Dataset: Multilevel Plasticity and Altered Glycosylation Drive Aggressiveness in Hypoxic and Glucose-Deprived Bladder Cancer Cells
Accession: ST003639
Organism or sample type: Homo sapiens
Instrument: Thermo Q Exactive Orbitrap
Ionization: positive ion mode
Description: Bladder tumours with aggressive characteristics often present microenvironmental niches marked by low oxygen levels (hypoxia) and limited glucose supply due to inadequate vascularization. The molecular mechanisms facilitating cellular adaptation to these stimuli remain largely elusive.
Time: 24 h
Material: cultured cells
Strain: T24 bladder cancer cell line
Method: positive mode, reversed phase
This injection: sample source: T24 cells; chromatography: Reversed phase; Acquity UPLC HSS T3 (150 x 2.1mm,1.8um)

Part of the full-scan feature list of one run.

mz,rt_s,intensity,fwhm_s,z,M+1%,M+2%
166.049,840,4.3e4,20,-,-,-
768.587,840,4.1e4,16,-,-,-
159.157,842,5.3e4,75,-,-,-
750.540,842,4.7e4,22,-,-,-
283.175,842,4.6e4,16,-,-,-
150.043,842,4.4e4,13,-,-,-
420.319,842,4.2e4,7,-,-,-
185.115,842,4.0e4,16,-,-,-
522.502,843,4.0e4,16,-,-,-
561.467,844,5.1e4,34,-,-,-
111.117,846,4.9e4,15,-,-,-
174.091,846,4.7e4,11,-,-,-
513.467,846,4.5e4,20,-,-,-
449.397,846,3.9e4,11,-,-,-
419.315,847,1.3e5,52,-,-,-
371.101,847,6.2e4,5,-,-,-
134.060,847,4.6e4,19,-,-,-
445.120,848,8.1e4,7,-,-,-
482.405,848,4.1e4,8,-,-,-
428.425,850,5.3e4,59,-,-,-
150.031,850,5.2e4,63,-,-,-
174.120,850,5.1e4,172,-,-,-
130.154,850,5.1e4,12,-,-,-
484.394,850,4.9e4,13,-,-,-
121.065,850,4.7e4,59,-,-,-
121.966,850,4.4e4,20,-,-,-
174.066,850,4.4e4,43,-,-,-
534.459,851,5.8e4,21,-,-,-
216.175,851,5.7e4,141,-,-,-
591.515,851,5.2e4,8,-,-,-
209.154,852,5.5e4,39,-,-,-
748.525,854,5.6e4,102,-,-,-
174.091,854,5.0e4,13,-,-,-
724.526,854,4.3e4,16,-,-,-
457.460,854,4.2e4,34,-,-,-
164.107,855,6.3e4,73,-,-,-
186.222,855,5.0e4,30,-,-,-
768.587,855,4.8e4,7,-,-,-
766.572,855,4.7e4,9,-,-,-
118.087,856,1.1e5,196,-,-,-
512.476,856,5.8e4,31,-,-,-
151.037,856,5.8e4,59,-,-,-
164.126,856,4.7e4,28,-,-,-
763.592,856,4.7e4,50,-,-,-
793.591,856,4.3e4,23,-,-,-
456.363,856,4.0e4,17,-,-,-
166.049,856,3.9e4,13,-,-,-
546.531,856,3.9e4,9,-,-,-
601.500,858,5.2e4,34,-,-,-
510.503,858,4.8e4,20,-,-,-
563.427,858,4.7e4,31,-,-,-
465.429,858,4.6e4,9,-,-,-
344.228,858,4.3e4,30,-,-,-
136.038,859,2.2e5,17,-,-,-
766.535,859,6.0e4,92,-,-,-
426.409,859,5.7e4,109,-,-,-
614.497,859,5.2e4,50,-,-,-
130.164,859,5.0e4,58,-,-,-
693.561,859,4.1e4,13,-,-,-
549.468,860,6.0e4,20,-,-,-
494.500,860,4.3e4,13,-,-,-
136.004,863,2.7e5,15,-,-,-
177.102,863,4.7e4,54,-,-,-
551.521,863,4.6e4,36,-,-,-
110.060,863,4.5e4,20,-,-,-
150.043,863,4.5e4,31,-,-,-
909.235,864,6.1e4,27,-,-,-
620.541,864,5.2e4,26,-,-,-
728.586,864,4.8e4,5,-,-,-
470.378,864,4.4e4,38,-,-,-
584.542,866,6.1e4,171,-,-,-
84.509,866,5.6e4,200,-,-,-
596.542,866,4.9e4,8,-,-,-
500.425,866,4.4e4,46,-,-,-
178.159,866,4.0e4,8,-,-,-
136.040,867,1.7e5,11,-,-,-
618.526,867,7.6e4,219,-,-,-
587.483,867,6.2e4,53,-,-,-
522.527,867,4.7e4,15,-,-,-
161.132,867,4.5e4,15,-,-,-
538.162,867,4.0e4,22,-,-,-
195.065,869,5.1e4,71,-,-,-
148.112,870,5.4e4,98,-,-,-
314.146,870,4.7e4,48,-,-,-
455.444,870,4.5e4,12,-,-,-
640.535,871,7.1e4,5,-,-,-
130.043,871,6.3e4,127,-,-,-
174.091,871,5.5e4,23,-,-,-
595.529,871,4.4e4,46,-,-,-
78.504,871,4.1e4,47,-,-,-
123.081,871,3.9e4,11,-,-,-
562.510,873,1.2e5,292,-,-,-
592.460,873,4.8e4,9,-,-,-
154.123,873,3.6e4,31,-,-,-
171.138,874,4.6e4,30,-,-,-
125.060,874,4.4e4,22,-,-,-
481.460,875,4.9e4,47,-,-,-
910.235,875,4.4e4,16,-,-,-
199.169,875,4.2e4,9,-,-,-
467.444,875,4.1e4,5,-,-,-
175.081,875,3.9e4,13,-,-,-
166.049,875,3.9e4,5,-,-,-
552.483,877,1.1e5,66,-,-,-
155.107,877,4.8e4,24,-,-,-
130.123,878,8.4e4,112,-,-,-
534.458,878,6.3e4,5,-,-,-
240.180,878,4.7e4,23,-,-,-
199.130,878,4.2e4,18,-,-,-
153.127,878,4.1e4,22,-,-,-
149.060,879,4.5e4,50,-,-,-
444.362,881,4.0e4,13,-,-,-
164.107,881,3.9e4,5,-,-,-
612.181,882,2.1e5,58,1,40,-
136.037,882,1.8e5,9,-,-,-
611.183,883,2.8e5,59,-,-,-
528.499,883,1.3e5,19,-,-,-
136.007,883,9.3e4,8,-,-,-
512.476,883,7.1e4,30,-,-,-
251.047,883,4.3e4,9,-,-,-
449.398,883,4.2e4,9,-,-,-
178.159,883,3.9e4,13,-,-,-
465.429,883,3.7e4,5,-,-,-
129.110,885,4.2e4,13,-,-,-
537.467,886,5.1e4,13,-,-,-
525.466,886,4.1e4,20,-,-,-
516.456,887,4.2e4,16,-,-,-
689.557,887,4.1e4,19,-,-,-
136.004,889,2.1e5,9,-,-,-
105.070,889,4.7e4,46,-,-,-
199.169,889,4.6e4,16,-,-,-
488.395,890,4.7e4,13,-,-,-
561.468,890,4.3e4,15,-,-,-
164.107,890,3.8e4,5,-,-,-
101.060,891,9.6e4,127,-,-,-
86.097,891,5.6e4,19,-,-,-
620.541,891,4.1e4,9,-,-,-
124.076,891,3.9e4,19,-,-,-
431.352,891,3.8e4,16,-,-,-
125.000,893,5.5e4,48,-,-,-
510.503,893,4.8e4,18,-,-,-
178.032,893,4.3e4,27,-,-,-
214.126,893,4.1e4,26,-,-,-
161.132,893,3.9e4,12,-,-,-
597.505,894,1.6e5,308,-,-,-
604.512,894,1.4e5,302,1,32,-
174.091,894,5.0e4,20,-,-,-
481.441,894,4.9e4,15,-,-,-
589.442,894,4.8e4,53,-,-,-
139.061,894,4.0e4,16,-,-,-
585.506,895,1.6e5,301,-,-,-
603.458,895,6.3e4,40,-,-,-
137.107,895,4.9e4,43,-,-,-
150.086,895,4.5e4,27,-,-,-
81.506,895,3.5e4,39,-,-,-
136.011,897,2.3e5,11,-,-,-
256.175,897,5.0e4,30,-,-,-
559.530,897,4.9e4,24,-,-,-
560.538,897,4.6e4,24,-,-,-
121.966,897,4.5e4,39,-,-,-
573.469,897,4.2e4,30,-,-,-
136.030,898,2.8e5,8,-,-,-
121.065,898,5.9e4,54,-,-,-
447.347,898,4.7e4,15,-,-,-
111.117,898,4.4e4,36,-,-,-
579.514,900,5.5e4,58,-,-,-
591.515,900,4.6e4,35,-,-,-
137.060,900,4.3e4,11,-,-,-
444.363,900,3.9e4,12,-,-,-
482.405,900,3.8e4,13,-,-,-
131.069,901,3.9e4,14,-,-,-
174.091,902,4.5e4,8,-,-,-
561.469,902,4.1e4,16,-,-,-
477.429,902,3.8e4,9,-,-,-
136.038,904,2.1e5,23,-,-,-
136.005,904,1.8e5,19,-,-,-
592.460,904,5.3e4,23,-,-,-
139.075,904,4.8e4,57,-,-,-
170.154,904,4.2e4,43,-,-,-
130.199,905,4.9e4,27,-,-,-
138.091,905,3.7e4,12,-,-,-
108.045,906,7.2e4,330,-,-,-
549.467,906,4.7e4,12,-,-,-
161.132,906,3.9e4,9,-,-,-
127.112,908,6.4e4,187,-,-,-
186.222,908,4.7e4,44,-,-,-
314.146,908,4.7e4,46,-,-,-
137.132,908,4.5e4,51,-,-,-
130.164,908,4.4e4,24,-,-,-
174.091,908,4.2e4,8,-,-,-
123.081,909,5.0e4,34,-,-,-
617.473,909,4.5e4,16,-,-,-
154.123,909,4.3e4,28,-,-,-
545.531,910,1.1e5,297,-,-,-
125.060,910,4.9e4,31,-,-,-
143.106,910,4.7e4,42,-,-,-
126.091,912,6.0e4,231,-,-,-
562.553,912,5.7e4,58,-,-,-
486.410,912,4.4e4,49,-,-,-
470.378,912,4.0e4,20,-,-,-
537.467,912,3.8e4,19,-,-,-
516.456,912,3.7e4,12,-,-,-
199.169,913,5.2e4,19,-,-,-
240.180,913,4.9e4,20,-,-,-
614.497,914,4.5e4,17,-,-,-
136.039,916,2.0e5,5,-,-,-
209.154,916,4.9e4,34,-,-,-
206.100,916,4.5e4,38,-,-,-
520.487,916,4.5e4,45,-,-,-
177.055,916,3.5e4,9,-,-,-
163.112,917,6.9e4,143,-,-,-
174.091,917,5.1e4,9,-,-,-
150.043,917,4.5e4,47,-,-,-
525.467,917,4.2e4,24,-,-,-
908.234,917,4.1e4,9,1,89,-
510.503,918,5.1e4,17,-,-,-
563.521,918,4.7e4,42,-,-,-
161.096,920,6.5e4,160,-,-,-
121.101,920,6.0e4,65,-,-,-
216.175,920,5.3e4,12,-,-,-
481.460,920,4.5e4,11,-,-,-
174.141,920,4.2e4,11,-,-,-
589.442,920,3.7e4,16,-,-,-
538.162,920,3.7e4,15,-,-,-
522.526,921,4.9e4,44,-,-,-
601.500,921,4.3e4,31,-,-,-
605.514,921,4.3e4,19,-,-,-
862.622,922,3.2e5,9,1,45,-
594.527,922,1.5e5,277,-,-,-
616.511,922,8.0e4,309,-,-,-
884.603,922,6.4e4,8,-,-,-
596.541,922,5.6e4,55,-,-,-
149.988,922,4.5e4,22,-,-,-
491.426,922,4.3e4,11,-,-,-
591.498,922,3.5e4,15,-,-,-
573.506,924,2.4e5,298,-,-,-
570.527,924,2.3e5,288,-,-,-
663.453,924,6.8e4,46,-,-,-
557.529,924,6.7e4,213,-,-,-
623.519,924,5.6e4,39,-,-,-
171.138,924,5.4e4,27,-,-,-
177.102,924,4.8e4,9,-,-,-
150.048,924,4.5e4,15,-,-,-
136.014,925,3.1e5,15,-,-,-
549.467,925,5.0e4,8,-,-,-
481.441,925,4.9e4,27,-,-,-
560.539,925,4.3e4,15,-,-,-
587.521,927,5.5e4,75,-,-,-
256.175,927,4.1e4,5,-,-,-
223.096,927,3.5e4,9,-,-,-
561.506,928,3.1e5,297,-,-,-
571.530,928,8.1e4,267,-,-,-
583.530,928,6.5e4,215,-,-,-
587.483,928,6.4e4,20,-,-,-
204.102,928,5.8e4,161,-,-,-
123.055,928,5.2e4,78,-,-,-
165.114,931,2.4e5,7,-,-,-
161.107,931,1.7e5,5,-,-,-
185.023,932,3.0e5,6,-,-,-
132.081,932,2.4e5,8,-,-,-
434.852,932,2.4e5,6,-,-,-
433.855,932,2.3e5,5,-,-,-
88.113,932,2.0e5,9,-,-,-
125.082,932,1.8e5,8,-,-,-
154.059,932,1.7e5,8,-,-,-
192.062,932,1.3e5,5,-,-,-
344.228,932,1.1e5,8,-,-,-
385.754,932,9.5e4,6,-,-,-
137.998,933,3.1e5,9,-,-,-
171.006,933,2.9e5,10,-,-,-
96.972,933,2.8e5,11,-,-,-
233.915,933,2.7e5,5,-,-,-
186.981,933,2.6e5,10,-,-,-
373.879,933,2.2e5,8,-,-,-
400.840,933,2.2e5,6,-,-,-
102.533,933,1.9e5,13,-,-,-
140.996,933,1.8e5,9,-,-,-
229.893,933,1.7e5,6,-,-,-
416.849,933,1.5e5,6,-,-,-
116.002,933,1.4e5,34,-,-,-
332.852,933,1.4e5,5,-,-,-
168.980,933,1.3e5,5,-,-,-
288.930,933,1.3e5,5,-,-,-
258.065,933,1.1e5,15,-,-,-
143.959,933,1.1e5,13,-,-,-
300.202,933,1.0e5,9,-,-,-
103.032,933,1.0e5,6,-,-,-
111.541,933,9.1e4,6,-,-,-
127.954,933,8.8e4,15,-,-,-
283.175,933,8.2e4,5,-,-,-
462.811,933,8.2e4,5,-,-,-
104.031,934,2.9e5,9,-,-,-
158.986,934,2.6e5,10,-,-,-
117.960,934,2.5e5,23,-,-,-
185.115,934,2.1e5,10,-,-,-
199.130,934,1.9e5,11,-,-,-
326.884,934,1.7e5,5,-,-,-
468.828,934,1.6e5,5,-,-,-
215.125,934,1.5e5,13,-,-,-
311.909,934,1.3e5,6,-,-,-
338.870,934,1.3e5,6,-,-,-
132.537,934,1.2e5,25,-,-,-
98.516,934,1.2e5,40,-,-,-
120.528,934,1.2e5,11,-,-,-
285.858,934,1.1e5,5,-,-,-
195.020,934,8.2e4,6,-,-,-
71.941,934,8.1e4,6,-,-,-
236.907,934,7.8e4,8,-,-,-
143.011,934,7.1e4,5,-,-,-
157.084,936,3.2e5,9,-,-,-
317.115,936,3.2e5,10,-,-,-
110.024,936,2.6e5,18,-,-,-
114.017,936,2.6e5,6,-,-,-
123.955,936,2.4e5,7,-,-,-
94.546,936,2.2e5,19,-,-,-
129.052,936,2.1e5,8,-,-,-
192.976,936,2.1e5,9,-,-,-
162.984,936,2.0e5,6,-,-,-
243.922,936,2.0e5,11,-,-,-
171.985,936,1.5e5,7,-,-,-
286.855,936,1.5e5,9,-,-,-
121.040,936,1.4e5,9,-,-,-
327.881,936,1.3e5,6,-,-,-
279.911,936,1.3e5,5,-,-,-
269.921,936,1.3e5,15,-,-,-
155.054,936,1.1e5,6,-,-,-
139.050,936,1.0e5,6,-,-,-
116.015,936,8.9e4,5,-,-,-
444.808,936,7.7e4,5,-,-,-
99.513,937,2.8e5,10,-,-,-
149.953,937,2.5e5,9,-,-,-
327.918,937,2.4e5,21,-,-,-
93.504,937,2.0e5,9,-,-,-
102.510,937,1.8e5,7,-,-,-
173.998,937,1.7e5,13,-,-,-
110.519,937,1.7e5,21,-,-,-
151.950,937,1.7e5,14,-,-,-
115.016,937,1.6e5,7,-,-,-
94.547,937,1.5e5,19,-,-,-
130.492,937,1.4e5,10,-,-,-
194.975,937,1.4e5,16,-,-,-
125.954,937,1.4e5,6,-,-,-
164.981,937,1.4e5,5,-,-,-
155.041,937,1.3e5,30,-,-,-
154.983,937,1.3e5,5,-,-,-
90.508,937,1.2e5,20,-,-,-
417.846,937,1.2e5,11,-,-,-
197.037,937,1.2e5,12,-,-,-
100.511,937,1.0e5,9,-,-,-
158.037,937,9.4e4,20,-,-,-
413.266,937,8.9e4,10,-,-,-
207.967,937,8.6e4,5,-,-,-
200.996,937,8.5e4,7,-,-,-
140.488,937,8.3e4,7,-,-,-
163.991,937,8.2e4,9,-,-,-
284.948,937,8.1e4,7,-,-,-
166.991,938,2.6e5,13,-,-,-
196.017,938,2.6e5,19,-,-,-
232.957,938,2.2e5,5,-,-,-
129.139,938,2.0e5,6,-,-,-
209.993,938,1.9e5,8,-,-,-
241.068,938,1.6e5,15,-,-,-
92.523,938,1.4e5,34,-,-,-
156.011,938,1.3e5,21,-,-,-
105.954,938,1.2e5,11,-,-,-
112.112,938,1.2e5,5,-,-,-
141.051,938,1.2e5,30,-,-,-
99.012,938,1.2e5,7,-,-,-
258.897,938,1.1e5,19,-,-,-
123.965,938,1.1e5,11,-,-,-
462.146,938,6.7e4,5,-,-,-
233.967,940,2.8e5,15,-,-,-
168.967,940,2.7e5,6,-,-,-
221.944,940,2.5e5,14,-,-,-
180.003,940,2.4e5,5,-,-,-
103.956,940,2.4e5,14,-,-,-
150.521,940,2.4e5,6,-,-,-
121.966,940,2.3e5,15,-,-,-
249.939,940,2.2e5,21,-,-,-
260.952,940,2.1e5,8,-,-,-
207.998,940,2.0e5,5,-,-,-
245.003,940,1.5e5,10,-,-,-
100.015,940,1.2e5,13,-,-,-
193.007,940,8.5e4,6,-,-,-
182.972,940,8.4e4,6,-,-,-
256.941,940,8.3e4,5,-,-,-
104.009,941,3.1e5,29,-,-,-
218.952,941,3.0e5,18,-,-,-
235.993,941,2.4e5,9,-,-,-
281.953,941,1.5e5,18,-,-,-
299.923,941,1.5e5,19,-,-,-
143.057,941,1.4e5,15,-,-,-
155.987,941,1.4e5,29,-,-,-
218.914,941,1.3e5,9,-,-,-
216.954,941,1.2e5,10,-,-,-
202.942,941,1.2e5,5,-,-,-
217.953,941,1.1e5,15,-,-,-
296.965,941,9.4e4,18,-,-,-
137.000,941,8.3e4,16,-,-,-
74.531,941,6.4e4,9,-,-,-
144.037,942,2.8e5,19,-,-,-
